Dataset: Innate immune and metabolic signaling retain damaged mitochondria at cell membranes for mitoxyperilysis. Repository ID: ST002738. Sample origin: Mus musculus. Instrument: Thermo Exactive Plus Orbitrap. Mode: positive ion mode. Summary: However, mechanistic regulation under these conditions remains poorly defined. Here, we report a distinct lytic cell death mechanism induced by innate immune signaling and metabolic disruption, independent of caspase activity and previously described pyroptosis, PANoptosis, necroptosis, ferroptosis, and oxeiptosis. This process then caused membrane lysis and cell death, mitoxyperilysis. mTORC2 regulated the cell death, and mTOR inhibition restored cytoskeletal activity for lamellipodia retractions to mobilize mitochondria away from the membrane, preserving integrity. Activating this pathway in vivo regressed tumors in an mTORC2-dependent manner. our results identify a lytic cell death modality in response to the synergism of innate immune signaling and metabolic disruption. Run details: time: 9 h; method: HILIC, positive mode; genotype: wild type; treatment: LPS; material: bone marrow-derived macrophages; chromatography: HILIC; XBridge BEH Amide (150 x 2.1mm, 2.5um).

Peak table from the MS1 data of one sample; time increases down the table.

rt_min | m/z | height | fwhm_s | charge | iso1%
15.57 | 712.0248 | 4.2e5 | 13 | - | -
15.57 | 794.0280 | 4.1e5 | 9 | - | -
15.57 | 477.0721 | 4.0e5 | 11 | - | -
15.57 | 818.5217 | 3.7e5 | 13 | - | -
15.57 | 800.0638 | 3.6e5 | 13 | - | -
15.57 | 493.1113 | 3.6e5 | 18 | - | -
15.57 | 312.0399 | 3.4e5 | 11 | - | -
15.57 | 258.0039 | 3.4e5 | 16 | - | -
15.57 | 708.0419 | 3.3e5 | 13 | - | -
15.57 | 196.9506 | 2.8e5 | 34 | - | -
15.61 | 308.0473 | 2.2e6 | 16 | - | -
15.61 | 494.0356 | 1.4e6 | 18 | 1 | 22
15.61 | 636.0588 | 1.3e6 | 16 | - | -
15.61 | 472.0534 | 1.2e6 | 18 | - | -
15.61 | 554.0559 | 8.5e5 | 18 | - | -
15.61 | 118.0861 | 8.2e5 | 11 | - | -
15.61 | 412.0321 | 6.8e5 | 18 | - | -
15.61 | 72.0807 | 6.7e5 | 16 | - | -
15.61 | 718.0610 | 6.5e5 | 13 | - | -
15.61 | 658.0406 | 6.1e5 | 18 | - | -
15.61 | 301.1101 | 5.9e5 | 11 | - | -
15.61 | 234.0266 | 5.9e5 | 18 | - | -
15.61 | 822.0434 | 5.5e5 | 16 | - | -
15.61 | 384.0140 | 3.9e5 | 13 | - | -
15.61 | 377.0607 | 2.9e5 | 11 | - | -
15.61 | 576.0378 | 2.5e5 | 13 | - | -
15.61 | 207.0989 | 2.4e5 | 18 | - | -
15.61 | 167.1541 | 2.3e5 | 27 | - | -
15.64 | 555.0542 | 2.9e6 | 9 | 1 | 14
15.64 | 709.9858 | 2.4e6 | 7 | - | -
15.64 | 793.5106 | 2.2e6 | 11 | 2 | 60
15.64 | 309.0459 | 2.2e6 | 9 | - | -
15.64 | 473.0518 | 2.2e6 | 9 | - | -
15.64 | 627.9832 | 2.0e6 | 11 | - | -
15.64 | 891.0008 | 2.0e6 | 9 | - | -
15.64 | 719.0599 | 1.8e6 | 9 | - | -
15.64 | 473.9530 | 1.4e6 | 9 | - | -
15.64 | 555.9555 | 1.4e6 | 9 | - | -
15.64 | 670.5076 | 1.3e6 | 11 | - | -
15.64 | 867.0084 | 1.2e6 | 9 | - | -
15.64 | 126.0218 | 1.2e6 | 9 | - | -
15.64 | 637.9580 | 1.2e6 | 9 | - | -
15.64 | 801.0625 | 1.2e6 | 9 | - | -
15.64 | 791.9884 | 1.1e6 | 13 | - | -
15.64 | 309.9467 | 1.1e6 | 11 | - | -
15.64 | 801.9632 | 9.3e5 | 9 | - | -
15.64 | 248.0263 | 9.2e5 | 18 | - | -
15.64 | 391.9496 | 9.0e5 | 9 | - | -
15.64 | 719.9608 | 8.6e5 | 9 | - | -
15.64 | 170.9851 | 8.2e5 | 9 | - | -
15.64 | 883.0649 | 7.6e5 | 9 | - | -
15.64 | 557.9522 | 6.9e5 | 9 | - | -
15.64 | 883.9662 | 6.5e5 | 9 | - | -
15.64 | 455.0439 | 6.5e5 | 9 | - | -
15.64 | 110.0199 | 6.3e5 | 9 | - | -
15.64 | 781.0378 | 5.2e5 | 9 | - | -
15.64 | 170.9829 | 4.4e5 | 9 | - | -
15.64 | 699.4851 | 4.0e5 | 9 | - | -
15.64 | 420.0143 | 3.5e5 | 16 | - | -
15.64 | 237.1093 | 2.2e5 | 29 | - | -
15.68 | 322.1017 | 2.9e6 | 11 | - | -
15.68 | 834.5124 | 2.8e6 | 11 | 1 | 21
15.68 | 752.5087 | 2.8e6 | 11 | 1 | 13
15.68 | 875.5129 | 2.0e6 | 11 | 2 | 56
15.68 | 711.5080 | 1.9e6 | 11 | - | -
15.68 | 404.1047 | 1.1e6 | 11 | - | -
15.68 | 835.0143 | 1.1e6 | 11 | 2 | 55
15.68 | 753.0102 | 1.0e6 | 11 | - | -
15.68 | 629.5060 | 7.2e5 | 9 | - | -
15.68 | 822.4893 | 6.4e5 | 11 | - | -
15.68 | 863.4904 | 5.7e5 | 11 | - | -
15.68 | 671.0098 | 4.9e5 | 11 | - | -
15.68 | 712.0098 | 4.7e5 | 11 | - | -
15.68 | 584.0205 | 4.1e5 | 20 | - | -
15.68 | 740.4867 | 3.8e5 | 9 | - | -
15.68 | 227.1250 | 2.9e5 | 20 | - | -
15.72 | 309.0524 | 1.2e6 | 11 | - | -
15.72 | 185.1809 | 5.2e5 | 31 | - | -
15.72 | 366.1958 | 5.1e5 | 83 | - | -
15.72 | 473.0593 | 4.7e5 | 7 | - | -
15.72 | 391.0542 | 4.4e5 | 25 | - | -
15.72 | 213.1458 | 4.1e5 | 77 | - | -
15.72 | 298.0212 | 2.8e5 | 22 | - | -
15.72 | 185.0881 | 2.4e5 | 61 | - | -
15.75 | 472.1134 | 2.8e6 | 9 | - | -
15.75 | 554.1159 | 1.6e6 | 9 | - | -
15.75 | 636.1187 | 9.5e5 | 9 | - | -
15.75 | 268.8831 | 6.2e5 | 11 | - | -
15.75 | 185.0493 | 4.0e5 | 13 | - | -
15.75 | 750.5278 | 3.8e5 | 20 | 2 | 47
15.75 | 84.1235 | 2.5e5 | 25 | - | -
15.75 | 186.9287 | 2.4e5 | 13 | - | -
15.79 | 570.0486 | 3.1e6 | 11 | 1 | 12
15.79 | 488.0460 | 2.0e6 | 11 | 1 | 18
15.79 | 652.0509 | 1.7e6 | 11 | 1 | 26
15.79 | 406.0427 | 1.5e6 | 11 | - | -
15.79 | 734.0535 | 1.2e6 | 9 | - | -
15.79 | 816.0559 | 1.0e6 | 11 | - | -
15.79 | 242.0369 | 6.8e5 | 11 | - | -
15.79 | 749.9902 | 6.4e5 | 20 | - | -
